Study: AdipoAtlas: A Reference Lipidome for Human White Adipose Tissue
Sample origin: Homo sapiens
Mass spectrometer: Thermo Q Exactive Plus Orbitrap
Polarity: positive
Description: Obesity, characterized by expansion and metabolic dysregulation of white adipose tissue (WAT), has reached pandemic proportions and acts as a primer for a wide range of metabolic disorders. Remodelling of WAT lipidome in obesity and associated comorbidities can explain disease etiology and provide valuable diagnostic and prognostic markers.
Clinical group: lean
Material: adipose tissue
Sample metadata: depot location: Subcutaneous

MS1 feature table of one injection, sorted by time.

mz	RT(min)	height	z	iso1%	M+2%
369.240	2.95	3.5e6	-	-	-
331.284	2.95	2.0e6	1	21	-
103.956	2.97	4.5e6	-	-	-
214.084	3.00	1.9e6	-	-	-
158.027	3.01	2.2e7	-	-	-
141.000	3.01	7.0e6	-	-	-
103.956	3.01	4.8e6	-	-	-
118.087	3.04	2.5e6	-	-	-
199.189	3.04	2.2e6	-	-	-
105.954	3.06	2.3e6	-	-	-
158.027	3.06	2.2e7	-	-	-
144.982	3.08	2.0e7	-	-	-
141.000	3.08	6.7e6	-	-	-
100.076	3.08	3.9e6	-	-	-
118.087	3.11	2.7e6	-	-	-
103.132	3.13	1.3e7	-	-	-
118.065	3.14	2.0e6	-	-	-
118.087	3.15	2.9e6	-	-	-
158.027	3.17	2.2e7	-	-	-
141.000	3.17	7.0e6	-	-	-
103.956	3.17	4.8e6	-	-	-
214.084	3.20	2.1e6	-	-	-
158.027	3.21	2.3e7	-	-	-
382.368	3.22	2.5e6	1	23	5
103.956	3.25	4.6e6	-	-	-
158.027	3.27	2.5e7	1	7	5
103.132	3.27	1.3e7	-	-	-
141.000	3.27	7.0e6	-	-	-
103.956	3.27	4.8e6	-	-	-
118.087	3.28	2.6e6	-	-	-
215.089	3.28	2.0e6	-	-	-
103.132	3.29	1.2e7	-	-	-
141.000	3.31	6.2e6	-	-	-
118.065	3.32	2.0e6	-	-	-
406.329	3.36	3.9e6	-	-	-
214.084	3.37	1.9e6	-	-	-
103.956	3.38	4.6e6	-	-	-
384.347	3.39	4.0e6	-	-	-
118.087	3.40	2.7e6	-	-	-
141.000	3.50	7.2e6	-	-	-
158.027	3.50	2.3e7	-	-	-
149.023	3.50	1.9e6	-	-	-
103.956	3.51	4.5e6	-	-	-
103.132	3.57	1.2e7	-	-	-
118.087	3.57	2.9e6	-	-	-
214.084	3.57	1.9e6	-	-	-
141.001	3.59	7.2e6	-	-	-
158.027	3.60	2.3e7	-	-	-
103.956	3.60	4.6e6	-	-	-
146.980	3.61	8.0e6	-	-	-
144.982	3.62	1.7e7	-	-	-
149.023	3.65	2.1e6	-	-	-
103.132	3.66	1.3e7	-	-	-
103.132	3.70	1.2e7	-	-	-
141.001	3.70	7.5e6	-	-	-
105.954	3.70	2.0e6	-	-	-
144.982	3.70	1.7e7	-	-	-
149.023	3.70	2.2e6	-	-	-
118.065	3.71	2.0e6	-	-	-
103.956	3.74	3.9e6	-	-	-
381.298	3.76	1.9e7	1	23	2
141.000	3.76	6.9e6	-	-	-
100.076	3.76	4.1e6	-	-	-
397.272	3.77	3.6e6	1	26	8
214.084	3.78	2.5e6	-	-	-
158.027	3.81	2.3e7	-	-	-
146.980	3.81	7.9e6	-	-	-
103.956	3.81	4.3e6	-	-	-
158.027	3.86	2.2e7	-	-	-
105.954	3.87	2.0e6	-	-	-
144.982	3.89	1.7e7	-	-	-
118.087	3.89	2.4e6	-	-	-
141.000	3.90	7.3e6	-	-	-
226.952	3.90	1.9e6	1	4	-
158.027	3.91	2.2e7	-	-	-
118.087	3.93	2.7e6	-	-	-
214.084	3.93	2.3e6	-	-	-
215.089	3.95	2.2e6	-	-	-
214.084	3.97	2.1e6	-	-	-
103.132	3.98	1.2e7	-	-	-
141.000	3.98	7.0e6	-	-	-
141.000	4.01	7.2e6	-	-	-
216.086	4.02	1.3e7	-	-	-
144.982	4.03	1.6e7	-	-	-
103.956	4.03	4.2e6	-	-	-
158.027	4.08	2.4e7	-	-	-
141.001	4.09	7.2e6	-	-	-
144.982	4.10	1.6e7	-	-	-
118.087	4.10	3.0e6	-	-	-
215.089	4.11	2.0e6	-	-	-
141.000	4.12	6.9e6	-	-	-
103.132	4.13	1.3e7	-	-	-
149.023	4.14	1.9e6	-	-	-
226.952	4.19	1.9e6	-	-	-
118.087	4.21	2.6e6	-	-	-
214.084	4.21	2.3e6	-	-	-
144.982	4.21	1.6e7	-	-	-
141.000	4.23	7.5e6	-	-	-
215.089	4.23	2.1e6	-	-	-
226.952	4.23	2.0e6	-	-	-
